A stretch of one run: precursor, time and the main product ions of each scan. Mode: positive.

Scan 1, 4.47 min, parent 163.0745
163.077 999
105.033 706

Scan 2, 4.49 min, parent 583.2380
583.238 999
523.218 182
463.194 76
464.185 66
581.360 62
183.114 61
580.354 61
524.199 59
201.126 56
403.164 54
525.219 44
365.148 38
267.148 38
279.168 37
283.124 37
343.160 37
267.117 35
356.045 33

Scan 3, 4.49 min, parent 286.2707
286.272 999
249.181 167
265.053 119
149.060 118
103.073 114
177.169 104
165.085 95
153.118 94
208.105 92
223.020 92
98.066 89
147.983 89
177.151 89
189.089 89
220.178 89
227.060 87
249.152 85
251.188 85

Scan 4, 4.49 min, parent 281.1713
281.170 999
180.935 196
239.060 133
265.257 133
229.086 130
279.221 128
123.081 125
265.131 125
107.050 116
173.068 116
239.102 116
263.225 116
155.067 114
237.073 109
247.197 102
219.072 99
259.086 99
269.066 99

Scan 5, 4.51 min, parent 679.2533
365.136 999
337.105 406
366.141 204
338.099 91
365.068 57
351.223 44
367.141 39
338.062 36

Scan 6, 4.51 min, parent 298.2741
105.037 999
163.075 646
281.181 633
111.121 566
296.237 473
231.161 433
169.127 420
179.999 420
227.115 420
106.073 400
211.129 366
285.020 360
263.196 353
167.182 340
221.069 340
255.223 340
147.078 326
261.192 326

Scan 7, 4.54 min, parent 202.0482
202.049 999
183.103 106
123.116 85
186.076 79
179.007 77

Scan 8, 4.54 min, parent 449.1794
449.173 999
429.256 386
447.236 354
447.273 302
149.049 261
193.091 252
149.026 232
241.146 227
229.066 173
227.124 155
121.101 141
117.096 138
203.119 138
249.113 130
259.159 125
224.109 122
367.150 122
199.121 120

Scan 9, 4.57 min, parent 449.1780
149.059 999
449.179 657
193.088 453
149.024 314
429.252 277
341.103 237
237.077 221
241.139 168
447.236 131
259.150 118
342.100 105
89.056 100
167.100 89
163.076 71
430.324 65
227.130 63
385.129 62
245.127 60

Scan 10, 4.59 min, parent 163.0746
163.073 999
105.036 604
105.017 310
147.082 230

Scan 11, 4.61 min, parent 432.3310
432.329 999
414.327 319
415.333 159
415.222 88
430.330 76
427.159 68
414.260 67
233.077 65
209.124 60
227.060 60
278.133 59
389.211 59
396.279 57
237.150 55
365.154 52
412.382 52
150.081 51
351.882 48

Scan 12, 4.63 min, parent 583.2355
583.242 999
463.183 258
523.222 225
581.366 223
403.151 168
581.274 166
344.160 146
267.157 144
347.164 138
219.142 134
306.170 114
523.182 110
347.189 104
455.226 97
151.102 96
222.100 96
260.108 96
362.160 94

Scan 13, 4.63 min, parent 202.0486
202.047 999
87.034 141
97.102 116
184.152 65
156.031 19

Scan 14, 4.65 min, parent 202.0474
202.051 999
180.081 319
115.077 233
199.067 225

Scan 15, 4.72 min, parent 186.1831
186.182 999
125.099 169
99.062 151
144.139 103
116.106 81
145.105 79

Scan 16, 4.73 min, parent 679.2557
365.134 999
337.104 603
366.137 267
338.106 177
300.287 166
337.237 45
365.055 45
337.050 40
367.094 32
365.186 30

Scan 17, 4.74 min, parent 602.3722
300.288 999
301.295 290
365.137 202
303.087 142
602.369 111
261.113 63
366.146 40
305.092 37
337.101 37

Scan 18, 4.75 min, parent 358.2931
163.072 999
221.123 533
341.183 435
278.240 338
165.132 328
195.178 308
139.079 287
305.131 282
179.070 277
153.124 272
277.115 266
321.217 236
123.122 225
301.122 215
295.188 200
177.087 195
241.081 190
323.175 190

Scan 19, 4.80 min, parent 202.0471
202.048 999
185.048 143
131.942 131
123.082 127
127.074 113
183.040 103
89.029 97
184.964 54

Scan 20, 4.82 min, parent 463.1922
463.191 999
461.255 98
243.075 90
233.074 89
269.143 89
341.152 84
264.128 74
267.133 69
305.210 64
275.179 61
285.148 60
332.131 54
342.153 54
461.202 54
227.107 53
383.254 51
219.095 46
97.097 45

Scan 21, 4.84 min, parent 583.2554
337.102 999
338.112 147
269.138 104
267.157 48
339.103 43
337.248 41
581.308 39

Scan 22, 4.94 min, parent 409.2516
409.251 999
126.059 302
126.046 267
108.045 254
351.157 221
407.220 199
321.229 194
243.127 155
393.265 141
207.133 121
97.059 119
310.177 119
211.068 115
165.096 113
157.109 102
261.041 101
345.221 101
194.131 95

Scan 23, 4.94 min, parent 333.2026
333.200 999
149.061 756
150.063 288
315.124 163
150.039 151
316.124 139
149.020 132
172.108 116
226.210 111
317.190 111
157.148 108
331.172 104
189.096 101
105.032 99
186.190 96
169.128 94
215.071 92
116.088 90

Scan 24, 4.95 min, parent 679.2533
365.132 999
337.102 548
366.140 196
338.108 179
365.064 72
366.106 65
339.116 37
337.023 36
367.119 32

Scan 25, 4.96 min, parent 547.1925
337.105 999
338.106 231
233.072 104
337.027 58
529.255 50
545.305 50
339.107 49
545.249 49
338.050 40
545.355 36
109.104 35
113.050 33
527.291 31
339.198 30
149.063 30
307.091 30

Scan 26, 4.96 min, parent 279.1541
279.157 999
174.053 169
109.025 143
235.752 133
233.053 120
113.096 118
177.089 118
137.099 110
215.053 103
135.119 101
163.101 97
277.166 93
99.024 84
95.085 82
261.198 80
259.072 78
244.179 76
233.185 67

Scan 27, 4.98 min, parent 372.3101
90.056 999
370.332 688
149.062 252
105.035 246
331.129 204
193.082 197
237.107 191
263.233 181
229.173 175
169.076 171
201.153 171
185.122 165
302.164 165
175.080 158
299.263 155
274.876 152
312.286 152
113.097 149

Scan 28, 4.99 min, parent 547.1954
337.102 999
338.100 236
233.075 115
307.097 106
307.071 78
335.210 60
339.112 57
545.277 53
544.388 51
544.334 44
308.094 41
262.101 40
308.163 37
163.074 37
545.340 37
215.065 30
261.102 30

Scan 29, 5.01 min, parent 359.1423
163.075 999
201.148 411
341.195 357
195.112 294
213.106 290
149.092 269
188.113 260
91.055 244
163.052 239
182.129 239
237.148 239
357.218 231
171.110 227
164.058 223
281.273 214
237.112 206
99.057 202
106.028 202

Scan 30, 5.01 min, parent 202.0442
202.047 999
183.168 253
105.019 38

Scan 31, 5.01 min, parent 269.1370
267.195 999
267.163 847
251.074 811
211.213 788
149.064 753
209.163 670
253.125 658
200.037 646
153.107 611
137.099 600
109.040 565
250.151 505
189.103 459
206.117 447
223.040 412
181.108 353
233.076 306
250.180 306

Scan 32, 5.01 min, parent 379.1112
379.113 999
377.320 101
377.210 81
377.233 70
211.091 65
199.092 55
189.032 49
159.123 49
206.125 40
197.127 39
163.065 39
213.151 37
209.114 36
285.076 36
342.208 36
361.244 36
167.005 35
149.065 34

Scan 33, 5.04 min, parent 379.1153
377.200 999
186.092 781
95.057 769
194.110 735
247.174 689
109.103 666
163.055 632
317.107 632
361.206 609
360.189 597
339.238 551
183.117 540
265.159 540
343.234 540
149.098 528
353.127 528
334.155 517
195.121 494

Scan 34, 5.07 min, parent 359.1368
163.077 999
191.069 260
305.217 188
105.035 174
357.193 161
109.056 157
295.231 138
163.046 136
75.003 126
149.051 126
179.051 111
189.111 111
356.260 111
341.230 107
236.121 101
207.140 100
164.080 94
327.226 90

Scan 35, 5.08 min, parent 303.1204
303.124 999
301.289 174
242.983 135
125.049 125
267.038 117
286.023 109
265.255 100
225.150 98
287.191 98
284.173 88
301.126 84
230.048 70
233.094 70
267.182 70
269.239 64
297.127 25

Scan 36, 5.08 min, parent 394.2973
394.295 999
112.037 364
181.085 56
216.020 54
377.297 54
234.086 52
101.061 50
163.110 49
199.070 48
209.128 46
207.067 45
342.144 45
392.305 45
119.083 44
233.086 42
338.106 42
377.242 42
209.108 41

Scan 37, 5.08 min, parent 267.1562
265.138 999
215.015 899
99.087 855
109.102 821
153.133 810
135.119 688
245.061 677
171.106 666
107.091 622
250.167 522
150.093 488
249.150 455
243.084 400
251.199 189

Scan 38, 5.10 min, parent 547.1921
337.102 999
338.108 355
233.077 178
544.443 65
245.145 61
545.348 58
392.168 44
384.173 42
545.422 42
97.027 41
151.153 41
215.082 39
335.173 38
149.046 38
249.215 36
233.117 35
217.131 34
493.273 34

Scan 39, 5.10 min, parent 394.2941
112.035 999
392.268 334
149.026 253
233.080 235
360.252 228
161.107 224
235.133 209
285.109 206
277.116 198
231.100 191
157.098 187
187.111 184
199.113 180
202.110 173
287.064 173
114.039 169
341.250 169
149.058 162

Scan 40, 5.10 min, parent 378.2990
96.047 999
267.105 329
135.121 318
342.092 289
261.143 271
245.056 241
99.044 220
225.107 212
238.126 194
201.046 183
333.152 168
363.211 168
208.066 165
331.059 165
278.215 161
285.046 154
344.192 154
168.108 146

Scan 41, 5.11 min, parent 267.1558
267.157 999
165.094 139
197.133 131
265.140 127
99.040 107
189.055 105
141.053 103
249.153 101
249.186 88
217.086 69

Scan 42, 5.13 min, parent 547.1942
337.104 999
338.106 224
233.061 144
337.039 73
545.312 50
261.110 50
335.227 45
337.157 39
545.395 33
335.142 32
264.093 31
337.234 31
527.309 31
160.132 31

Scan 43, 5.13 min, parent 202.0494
178.997 999
141.068 981
176.130 890
123.019 835
125.058 436
117.089 363
142.124 236

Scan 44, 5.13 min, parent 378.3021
335.189 999
175.116 817
231.145 741
105.027 720
201.129 720
155.109 666
229.153 644
233.137 644
227.103 612
111.078 602
92.041 591
141.092 591
376.200 591
321.212 559
195.092 548
363.224 548
217.107 484
295.203 473

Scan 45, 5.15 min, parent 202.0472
202.048 999
185.136 142
185.122 120

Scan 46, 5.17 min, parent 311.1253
311.126 999
295.224 607
277.216 324
142.928 227
149.127 218
293.215 206
142.938 203
265.216 181
259.201 172
229.161 169
111.119 167
309.154 167
135.090 152
165.123 148
191.090 143
175.113 140
209.111 133
309.212 133

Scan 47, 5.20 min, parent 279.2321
233.162 999
277.211 736
95.089 637
159.116 626
123.079 615
198.965 560
147.110 527
261.138 527
261.171 527
110.109 505
248.083 494
261.191 494
233.113 483
267.210 483
233.219 472
251.156 472
224.121 450
277.153 417

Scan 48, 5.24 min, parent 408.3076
408.308 999
126.056 306
127.061 28
163.077 17
126.010 11
95.086 10
247.231 10
385.161 10
208.183 10
287.064 10
137.099 9
111.019 9

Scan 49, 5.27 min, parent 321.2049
321.206 999
319.203 909
303.213 792
122.094 639
190.959 630
174.082 612
261.147 603
95.065 567
193.087 495
272.969 495
199.126 459
304.215 441
242.094 432
280.113 405
151.043 396
287.121 396
319.240 396
238.041 333

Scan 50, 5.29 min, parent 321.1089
321.112 999
301.289 110
303.237 106
83.044 102
301.258 102
305.144 100
241.197 94
203.088 92
297.022 84
185.135 83
274.211 83
319.309 83
199.153 76
233.149 71
193.079 70
194.091 70
91.050 62
302.276 60

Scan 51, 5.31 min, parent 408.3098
408.311 999
126.057 541
249.149 119
233.018 91
406.223 89
299.157 85
265.058 76
124.073 74
269.136 69
97.058 65
165.078 65
387.238 65
259.155 62
329.141 62
125.075 60
240.156 60
283.059 60
339.217 59

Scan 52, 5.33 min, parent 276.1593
276.159 999
115.114 263
105.035 243
259.207 199
121.090 182
213.033 158
105.001 156
261.225 116
154.123 99
249.223 83
231.839 81
258.167 50
263.170 44

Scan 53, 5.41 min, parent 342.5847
149.059 999
105.033 927
283.025 673
163.073 597
238.995 249
212.983 98
221.993 94
265.012 93
195.011 90
200.984 79
99.023 75
306.006 74
150.024 71
164.070 69
284.028 69
327.248 69
282.980 68
281.279 63

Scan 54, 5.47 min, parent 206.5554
105.034 999
196.987 216
200.974 133

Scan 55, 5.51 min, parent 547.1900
337.101 999
338.109 255
233.081 151
545.161 52
545.308 51
545.341 46
234.080 38
337.025 33

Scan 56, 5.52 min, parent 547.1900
337.102 999
233.077 200
338.111 170
337.023 71
545.186 68
545.356 38
545.274 37

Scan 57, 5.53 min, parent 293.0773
293.075 999
275.202 301
237.115 168
285.048 136
291.079 117
149.054 116
149.025 110
189.134 95
277.233 93
239.142 88
272.284 88
197.147 82
207.168 82
223.128 78
195.095 76
207.133 76
269.017 73
258.178 71

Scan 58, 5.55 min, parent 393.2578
393.256 999
391.334 127
156.072 91
391.198 91
183.131 86
209.181 86
247.048 83
173.122 81
261.152 78
203.165 75
309.077 74
261.190 72
391.245 72
110.101 71
277.210 67
167.040 66
190.108 59
257.171 59

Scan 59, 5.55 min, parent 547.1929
337.101 999
338.108 234
233.077 206
545.304 77
335.192 68
545.171 60
338.067 54
545.359 54
234.078 52
353.102 45
371.224 41
267.162 39
166.126 38
385.160 36
187.107 35
338.027 33
293.079 32

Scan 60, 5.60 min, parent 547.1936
337.103 999
338.106 224
233.076 97
545.305 54
545.356 48
353.094 48
545.184 39
337.017 36

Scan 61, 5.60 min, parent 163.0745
163.074 999
105.030 176

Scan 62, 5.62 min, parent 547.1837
337.100 999
233.078 206
338.103 202
545.174 135
234.082 96
268.120 71
545.327 57
312.291 50
319.234 46
102.057 44
545.109 44
544.331 42
261.108 39
390.228 38
161.053 37
545.280 37
529.332 36
339.109 35

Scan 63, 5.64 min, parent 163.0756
105.035 999
163.074 716

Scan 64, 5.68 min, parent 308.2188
308.218 999
192.135 360
290.215 290
189.116 280
149.097 242
306.205 208
289.148 189
164.106 155
283.025 155
136.117 149
291.174 136
193.129 125
148.087 120
293.189 117
94.065 115
293.230 112
292.215 107
229.140 104

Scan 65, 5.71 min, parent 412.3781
412.377 999
130.121 270
410.136 89
95.089 69
131.125 59
163.978 34
277.217 33
164.074 29
278.210 28
191.108 27
223.142 27
393.226 26
271.122 26
177.096 24
283.080 24
359.272 24
163.148 22
197.023 22

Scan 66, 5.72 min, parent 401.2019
401.204 999
399.268 222
163.076 157
345.141 123
97.060 82
280.233 77
159.098 76
399.303 68
376.125 64
382.308 64
300.115 63
167.036 61
211.068 58
302.988 58
282.996 54
399.161 53
209.132 51
365.270 51

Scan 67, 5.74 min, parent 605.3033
337.103 999
338.103 299
365.143 233
291.177 199
333.212 123
603.340 101
334.205 89
291.076 86
261.104 83
603.400 79
337.040 73
163.111 70
366.144 69
549.323 64
602.403 64
405.194 62
163.063 58
133.080 57

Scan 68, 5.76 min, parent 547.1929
337.099 999
338.101 219
233.075 210
545.363 50
545.343 44
177.114 41
233.224 33
166.089 33
545.282 32
245.135 31
311.163 31
545.186 30

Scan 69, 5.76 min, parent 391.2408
391.241 999
355.191 159
201.148 149
223.132 143
148.091 124
231.137 114
355.157 112
209.078 110
389.142 101
165.061 99
253.154 99
217.164 97
353.291 97
167.078 95
247.097 95
218.991 89
241.052 89
200.001 87

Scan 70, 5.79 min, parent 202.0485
202.050 999
161.987 133

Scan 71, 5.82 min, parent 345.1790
345.174 999
163.073 816
164.079 282
105.036 216
233.055 82
307.103 81
106.037 71
289.128 67
290.116 63
163.037 57
285.163 49
167.130 46
165.082 42
267.021 42
299.128 40
291.087 39
140.114 38
293.214 38

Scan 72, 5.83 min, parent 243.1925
183.175 999
225.173 130
165.161 121
127.110 80
109.087 75
123.105 75
207.172 72
179.175 68
166.153 65
184.182 62
165.103 61
141.090 50
189.154 48
173.142 45
184.157 45

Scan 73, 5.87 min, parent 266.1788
266.178 999
235.104 544
161.134 520
249.030 503
97.084 495
201.096 479
249.185 479
145.122 463
231.202 447
169.119 430
249.217 357
250.159 284
165.124 219
249.150 219
211.062 171

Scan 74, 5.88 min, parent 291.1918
291.189 999
177.208 102
123.096 79
256.206 73
131.090 65
275.207 63
273.183 53

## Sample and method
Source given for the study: environmental samples
Instrument: maXis
Setting: temperate forest facility
Method: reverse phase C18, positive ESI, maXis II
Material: soil swab near human cadaver
Treatment: cadaver decomposition
Study: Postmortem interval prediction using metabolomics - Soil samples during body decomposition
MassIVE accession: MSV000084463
